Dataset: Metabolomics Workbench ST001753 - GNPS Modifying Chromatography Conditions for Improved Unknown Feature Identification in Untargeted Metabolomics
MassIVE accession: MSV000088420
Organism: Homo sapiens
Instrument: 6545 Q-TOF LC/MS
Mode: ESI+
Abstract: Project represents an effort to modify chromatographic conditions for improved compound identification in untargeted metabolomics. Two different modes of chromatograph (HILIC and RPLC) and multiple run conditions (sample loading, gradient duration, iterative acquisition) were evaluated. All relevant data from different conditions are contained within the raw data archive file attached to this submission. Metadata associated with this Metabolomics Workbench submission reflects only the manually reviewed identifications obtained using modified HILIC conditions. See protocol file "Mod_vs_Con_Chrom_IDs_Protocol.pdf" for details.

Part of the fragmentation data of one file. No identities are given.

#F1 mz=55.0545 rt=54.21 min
mass | I
55.011 | 1000
53.938 | 677
54.938 | 518
55.373 | 60
53.963 | 17

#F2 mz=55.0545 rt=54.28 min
mass | I
55.053 | 1000
51.024 | 276

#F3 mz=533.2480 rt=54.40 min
mass | I
357.239 | 1000
357.201 | 593
199.020 | 469
436.278 | 98
217.031 | 72
142.938 | 72
181.011 | 59
358.205 | 58
100.112 | 57
107.084 | 50
339.188 | 48
480.048 | 44

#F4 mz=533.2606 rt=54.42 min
mass | I
533.262 | 1000
357.237 | 782
357.202 | 476
199.021 | 356
163.149 | 97
217.027 | 82
462.262 | 77
358.288 | 61
436.266 | 56
358.243 | 56
415.197 | 50
243.209 | 45
487.212 | 45
287.124 | 45
143.117 | 42
401.152 | 38
193.191 | 36
43.054 | 32

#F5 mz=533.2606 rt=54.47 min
mass | I
533.267 | 1000
357.237 | 694
357.202 | 302
199.018 | 178
85.029 | 68
350.223 | 67
197.109 | 65
189.161 | 64
466.178 | 62
141.022 | 58
462.259 | 57
111.079 | 57
313.090 | 53
398.111 | 52
113.057 | 50
209.022 | 49
166.058 | 49
436.276 | 49
490.173 | 48
464.174 | 47
194.065 | 46
502.150 | 45
126.104 | 44
435.215 | 42
223.091 | 42
480.274 | 42
129.100 | 41
381.012 | 38

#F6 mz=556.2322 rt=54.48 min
mass | I
142.938 | 1000
436.283 | 197
458.264 | 101
437.283 | 72
556.236 | 43

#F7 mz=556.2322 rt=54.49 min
mass | I
142.938 | 1000
436.282 | 219
458.264 | 117

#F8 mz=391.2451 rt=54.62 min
mass | I
85.049 | 1000
189.186 | 346
95.107 | 287
119.109 | 194
55.072 | 193
81.090 | 162
125.014 | 155
123.140 | 146
157.071 | 140
359.033 | 140
373.211 | 131
93.091 | 124
107.108 | 121
351.109 | 111
183.085 | 110
105.090 | 109
191.091 | 103
91.074 | 100
218.045 | 98
121.122 | 86
113.117 | 84
294.906 | 75
171.124 | 73
157.122 | 73
195.198 | 73
79.073 | 73
243.157 | 72
161.118 | 70

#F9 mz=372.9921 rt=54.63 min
mass | I
288.993 | 1000
286.978 | 123
341.064 | 118
139.016 | 98
327.007 | 74
329.025 | 59

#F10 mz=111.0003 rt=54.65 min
mass | I
75.042 | 1000
55.072 | 375
85.003 | 267
41.055 | 193
43.034 | 177
70.048 | 145
69.954 | 134
74.033 | 131
51.042 | 112
71.970 | 102
81.064 | 94
70.001 | 94
67.071 | 82
50.033 | 63
53.056 | 59
110.996 | 52
55.035 | 46

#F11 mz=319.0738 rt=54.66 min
mass | I
233.060 | 1000
139.017 | 319
121.050 | 119

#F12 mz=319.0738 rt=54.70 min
mass | I
233.059 | 1000
139.017 | 266
121.050 | 134
